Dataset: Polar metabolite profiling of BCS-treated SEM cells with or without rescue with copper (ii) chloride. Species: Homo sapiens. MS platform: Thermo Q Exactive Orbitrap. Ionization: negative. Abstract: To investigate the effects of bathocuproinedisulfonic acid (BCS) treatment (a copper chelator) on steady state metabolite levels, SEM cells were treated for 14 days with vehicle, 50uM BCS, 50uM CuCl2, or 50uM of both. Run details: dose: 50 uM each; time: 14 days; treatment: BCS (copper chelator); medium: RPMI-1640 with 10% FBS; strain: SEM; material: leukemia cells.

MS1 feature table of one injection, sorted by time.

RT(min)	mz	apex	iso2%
8.02	353.053	3.5e5	-
8.02	446.990	3.0e5	-
8.02	261.150	1.5e5	-
8.02	268.018	1.4e5	-
8.02	294.072	1.3e5	-
8.02	231.032	1.3e5	-
8.02	265.057	1.3e5	-
8.02	353.091	1.1e5	-
8.02	367.069	1.1e5	-
8.04	330.009	2.5e5	-
8.04	365.013	1.7e5	-
8.04	487.031	1.6e5	-
8.04	402.991	4.9e5	-
8.04	237.023	3.0e5	-
8.04	374.113	2.5e5	-
8.04	562.066	1.7e5	-
8.04	223.028	1.6e5	-
8.04	589.076	1.2e5	-
8.04	564.080	1.2e5	-
8.04	274.055	1.0e5	-
8.06	293.069	1.1e6	-
8.06	394.009	2.0e5	-
8.07	371.029	1.2e6	-
8.07	195.811	4.7e5	-
8.07	353.008	4.5e5	-
8.07	292.072	2.9e5	-
8.07	367.029	1.9e5	-
8.07	258.023	1.8e5	-
8.07	355.069	1.6e5	-
8.07	517.051	1.5e5	-
8.07	233.047	1.4e5	-
8.07	324.064	1.4e5	-
8.09	222.999	2.3e5	-
8.09	451.022	2.2e5	-
8.09	201.052	1.4e6	-
8.09	351.055	1.4e6	-
8.09	211.001	6.6e5	-
8.09	449.007	3.6e5	-
8.09	305.024	3.4e5	-
8.09	101.004	2.6e5	-
8.09	356.084	2.4e5	-
8.09	440.031	2.0e5	-
8.09	369.045	1.7e5	-
8.09	396.023	1.7e5	-
8.09	248.034	1.3e5	-
8.11	325.024	4.9e5	-
8.11	321.045	4.5e5	-
8.11	355.034	4.0e5	-
8.11	309.035	2.5e5	-
8.11	418.996	1.9e5	-
8.11	607.991	1.2e5	-
8.12	299.062	1.8e6	-
8.12	301.078	1.7e6	-
8.12	341.018	1.3e6	-
8.12	71.014	7.8e5	-
8.12	373.045	7.3e5	-
8.12	135.019	6.8e5	-
8.12	396.971	6.3e5	-
8.12	349.014	5.7e5	-
8.12	295.013	4.0e5	-
8.12	164.015	3.4e5	-
8.12	166.075	3.3e5	-
8.12	237.124	2.5e5	-
8.12	342.082	2.3e5	-
8.12	489.053	2.2e5	-
8.12	248.054	2.1e5	-
8.12	365.085	1.9e5	-
8.14	353.071	7.6e5	-
8.14	309.026	3.4e5	-
8.14	367.100	2.2e5	-
8.14	344.037	1.5e5	-
8.14	163.079	4.0e5	-
8.14	199.805	3.9e5	-
8.14	421.011	3.1e5	-
8.14	378.066	2.9e5	-
8.14	281.249	2.7e5	-
8.14	348.056	1.9e5	-
8.14	346.119	1.8e5	-
8.17	132.868	8.9e5	-
8.17	185.009	7.9e5	-
8.17	197.808	6.1e5	-
8.17	212.002	5.4e5	-
8.17	99.008	5.3e5	-
8.17	192.989	5.0e5	-
8.17	134.271	4.0e5	-
8.17	391.001	4.0e5	-
8.17	135.795	3.5e5	-
8.17	431.053	3.4e5	-
8.17	325.059	2.9e5	-
8.17	641.019	2.3e5	-
8.17	356.084	2.3e5	-
8.19	358.976	1.5e5	-
8.19	241.218	1.5e5	-
8.19	376.128	1.4e5	-
8.19	589.033	1.4e5	-
8.19	395.082	1.4e5	-
8.21	165.048	1.9e6	-
8.21	380.986	1.9e6	11
8.21	263.058	1.4e6	-
8.21	229.035	1.3e6	-
8.21	331.067	1.2e6	-
8.21	165.099	8.6e5	-
8.21	161.026	7.9e5	-
8.21	309.082	7.5e5	-
8.21	101.004	7.0e5	-
8.21	181.072	5.9e5	-
8.21	185.969	3.4e5	-
8.21	262.061	3.2e5	-
8.21	249.042	2.9e5	-
8.21	307.002	2.2e5	-
8.21	312.072	2.2e5	-
8.21	377.073	1.9e5	-
8.21	171.030	1.8e5	-
8.21	341.051	1.7e5	-
8.24	325.095	7.0e5	-
8.24	291.072	4.5e5	-
8.24	324.099	2.5e5	-
8.24	534.023	2.2e5	-
8.24	141.019	2.0e5	-
8.24	567.050	1.9e5	-
8.24	273.073	1.6e5	-
8.24	440.030	1.6e5	-
8.24	643.008	1.6e5	-
8.24	291.036	1.4e5	-
8.24	319.995	1.3e5	-
8.24	427.940	1.3e5	-
8.24	354.110	1.2e5	-
8.26	512.041	2.2e5	-
8.26	277.037	1.5e6	-
8.26	217.049	1.4e6	-
8.26	198.990	1.3e6	-
8.26	239.004	1.2e6	-
8.26	118.051	1.2e6	-
8.26	326.073	1.2e6	-
8.26	173.009	1.1e6	-
8.26	259.046	9.5e5	-
8.26	363.073	6.9e5	-
8.26	92.928	5.9e5	-
8.26	353.090	5.4e5	-
8.26	219.046	4.8e5	-
8.26	123.999	4.2e5	-
8.26	238.007	3.8e5	-
8.26	229.959	3.6e5	-
8.26	261.062	3.5e5	-
8.26	163.032	3.5e5	-
8.26	72.993	3.3e5	-
8.26	369.014	3.2e5	-
8.26	263.041	3.1e5	-
8.26	268.018	2.9e5	-
8.26	616.089	2.5e5	-
8.26	347.062	2.4e5	-
8.26	241.035	2.4e5	-
8.26	356.999	2.2e5	-
8.26	264.061	2.2e5	-
8.26	342.980	2.2e5	-
8.26	230.986	2.0e5	-
8.26	387.058	1.7e5	-
8.26	301.057	1.5e5	-
8.26	398.965	1.4e5	-
8.26	247.027	1.3e5	-
8.26	401.124	1.3e5	-
8.26	556.007	1.3e5	-
8.28	235.046	1.4e6	-
8.28	333.063	9.7e5	-
8.28	269.014	8.4e5	-
8.28	381.080	5.8e5	-
8.28	355.106	5.6e5	-
8.28	276.041	4.0e5	-
8.28	289.056	3.3e5	-
8.28	366.970	1.4e5	-
8.29	101.024	1.7e6	-
8.29	145.014	1.5e6	-
8.29	279.072	1.5e6	-
8.29	215.067	1.2e6	-
8.29	214.997	9.7e5	-
8.29	357.068	9.6e5	-
8.29	249.025	8.4e5	-
8.29	152.989	8.1e5	-
8.29	246.057	7.4e5	25
8.29	193.035	6.9e5	-
8.29	257.030	6.1e5	-
8.29	226.013	5.0e5	-
8.29	351.094	4.8e5	-
8.29	119.035	4.3e5	-
8.29	94.925	3.9e5	-
8.29	155.993	3.9e5	-
8.29	205.035	3.8e5	-
8.29	207.051	3.7e5	-
8.29	216.051	3.6e5	-
8.29	266.999	3.0e5	-
8.29	251.004	3.0e5	-
8.29	379.069	2.9e5	-
8.29	234.062	2.9e5	-
8.29	294.010	2.7e5	-
8.29	286.003	2.7e5	-
8.29	187.025	2.6e5	-
8.29	86.025	2.6e5	-
8.29	199.025	2.4e5	-
8.29	244.046	2.4e5	-
8.29	88.988	2.2e5	-
8.29	320.080	2.1e5	-
8.29	159.030	1.8e5	-
8.29	289.073	1.8e5	-
8.29	632.062	1.5e5	-
8.29	232.046	1.2e5	-
8.29	338.974	1.1e5	-
8.29	373.078	1.1e5	-
8.29	261.042	9.9e4	-
8.31	241.047	1.5e5	-
8.31	277.944	1.4e5	-
8.31	364.070	1.9e6	-
8.31	362.054	1.7e6	-
8.31	355.052	1.5e6	-
8.31	219.051	1.5e6	-
8.31	586.993	1.4e6	12
8.31	99.009	1.1e6	-
8.31	210.041	8.5e5	-
8.31	290.069	6.7e5	-
8.31	382.063	6.5e5	-
8.31	389.052	6.2e5	-
8.31	100.040	5.4e5	-
8.31	305.032	4.8e5	-
8.31	361.058	4.6e5	-
8.31	354.069	4.3e5	-
8.31	329.052	3.6e5	-
8.31	179.056	3.6e5	-
8.31	249.062	3.0e5	-
8.31	394.992	2.8e5	-
8.31	195.811	2.6e5	-
8.31	215.020	2.6e5	-
8.31	437.074	2.5e5	-
8.31	294.994	2.5e5	-
8.31	243.051	2.3e5	-
8.31	291.053	2.3e5	-
8.31	808.123	2.3e5	-
8.31	295.048	2.2e5	-
8.31	142.999	2.1e5	-
8.31	315.056	1.9e5	-
8.31	304.036	1.9e5	-
8.31	260.049	1.7e5	-
8.31	405.029	1.7e5	-
8.31	318.064	1.6e5	-
8.31	348.055	1.5e5	-
8.31	83.014	1.5e5	-
8.31	358.024	1.4e5	-
8.31	329.154	1.2e5	-
8.31	394.759	1.2e5	-
8.31	427.073	1.1e5	-
8.31	396.024	1.1e5	-
8.31	313.057	1.0e5	-
8.33	333.028	5.5e5	-
8.33	371.046	3.8e5	-
8.33	471.099	2.4e5	-
8.33	407.064	1.5e5	-
8.33	419.064	1.4e5	-
8.33	407.094	1.3e5	-
8.33	319.048	1.3e5	-
8.33	273.042	1.1e5	-
8.33	509.017	1.0e5	-
8.34	390.036	1.4e6	-
8.34	422.004	3.0e5	-
8.34	513.025	2.6e5	-
8.34	262.057	2.4e5	-
8.34	346.060	1.9e5	-
8.34	353.036	1.9e5	-
8.34	435.058	1.8e5	-
8.34	249.991	1.8e5	-
8.34	404.045	1.6e5	-
8.34	116.035	1.5e5	-
8.34	393.047	1.4e5	-
8.34	283.987	1.4e5	-
8.34	397.008	1.1e5	-
8.34	261.073	1.1e5	-
8.34	561.989	1.0e5	-
8.34	315.072	1.0e5	-
8.34	276.017	9.8e4	-
8.36	247.994	4.2e5	-
8.36	379.033	5.5e5	-
8.36	285.025	2.6e5	-
8.36	245.078	2.0e5	-
8.36	790.943	1.8e5	-
8.36	135.971	1.8e5	-
8.36	136.863	1.7e5	-
8.36	350.041	1.6e5	-
8.36	391.069	1.6e5	-
8.36	378.037	1.6e5	-
8.36	273.025	1.4e5	-
8.36	451.072	1.2e5	-
8.36	332.030	1.1e5	-
8.36	331.048	1.0e5	-
8.38	403.061	7.4e5	-
8.38	390.982	1.8e5	-
8.38	280.076	1.3e5	-
8.39	323.043	7.7e5	15
8.39	351.038	6.5e5	-
8.39	403.556	2.3e5	-
8.39	108.996	1.5e5	-
8.39	361.023	1.4e5	-
8.39	332.045	1.4e5	-
8.39	625.953	1.4e5	-
8.39	419.035	1.3e5	-
8.39	372.972	1.3e5	-
8.39	250.145	1.1e5	-
8.39	338.016	1.0e5	-
8.41	394.924	2.4e5	-
8.41	321.083	1.8e5	-
8.41	322.047	1.5e5	-
8.41	393.086	1.2e5	-
8.41	129.056	3.3e5	-
8.41	353.009	2.2e5	-
8.41	159.066	1.6e5	-
8.41	112.986	1.5e5	-
8.41	183.013	1.4e5	-
8.41	198.022	1.3e5	-
8.41	183.030	1.3e5	-
8.41	163.077	1.1e5	-
8.41	378.049	1.1e5	-
8.41	345.047	1.1e5	-
8.41	371.988	1.1e5	-
8.44	394.938	1.8e5	-
8.44	416.947	1.6e5	-
8.44	333.047	1.1e5	-
8.46	273.061	1.9e5	-
8.46	317.088	1.2e5	-
8.46	395.009	1.1e5	-
8.46	96.970	1.8e6	-
8.46	593.960	5.4e5	14
8.46	172.958	4.0e5	-
8.46	179.020	3.7e5	-
8.46	111.009	3.2e5	-
8.46	341.052	2.9e5	-
8.46	141.980	2.8e5	-
8.46	409.079	2.8e5	-
8.46	532.996	2.7e5	-
8.46	157.014	2.7e5	-
8.46	316.981	2.2e5	-
8.46	255.015	2.0e5	-
8.46	343.052	1.8e5	-
8.46	125.024	1.7e5	-
8.46	379.089	1.5e5	-
8.46	198.954	1.5e5	-
8.46	168.008	1.4e5	-
8.46	321.028	1.3e5	-
8.46	377.073	1.2e5	-
8.46	365.009	1.1e5	-
8.46	167.035	1.1e5	-
8.46	213.041	1.0e5	-
8.46	135.035	1.0e5	-
8.46	249.171	9.8e4	-
8.48	290.088	1.9e5	-
8.49	217.035	9.3e5	-
8.49	201.041	3.3e5	-
8.49	144.030	2.5e5	-
8.49	123.009	2.0e5	-
8.49	157.051	1.8e5	-
8.49	344.978	1.8e5	-
8.49	137.024	1.6e5	-
8.49	123.902	1.5e5	-
8.49	361.078	1.5e5	-
8.49	180.990	1.3e5	-
8.49	253.057	1.3e5	-
8.49	177.092	1.0e5	-
8.49	154.015	1.0e5	-
8.51	297.883	4.3e5	-
8.51	664.120	3.6e5	-
8.51	359.062	1.2e5	-
8.51	341.036	1.1e5	-
8.51	166.054	1.0e6	-
8.51	351.074	3.4e5	-
8.51	215.033	2.6e5	-
8.51	217.083	2.2e5	-
8.51	319.067	2.1e5	-
8.51	205.160	2.0e5	-
8.51	323.079	1.7e5	-
8.51	155.035	1.5e5	-
8.51	128.007	1.2e5	-
8.51	199.098	1.1e5	-
8.51	337.022	1.1e5	-
8.54	305.052	3.0e5	-
8.54	113.024	2.2e5	-
8.54	145.051	2.1e5	-
8.54	162.013	1.7e5	-
8.54	166.999	1.7e5	-
8.54	371.064	1.5e5	-
8.54	154.948	1.5e5	-
8.54	299.880	1.5e5	-
8.54	100.986	1.1e5	-
8.56	381.085	7.6e5	-
8.56	353.054	7.1e5	-
8.56	346.992	4.6e5	-
8.56	380.089	2.6e5	-
8.56	410.100	2.1e5	-
8.56	185.082	2.0e5	-
8.56	171.066	1.9e5	-
8.56	259.977	1.7e5	-
8.56	161.046	1.3e5	-
8.56	337.095	1.1e5	-
8.56	311.068	1.0e5	-
8.56	330.980	1.0e5	-
8.58	351.055	1.8e5	-
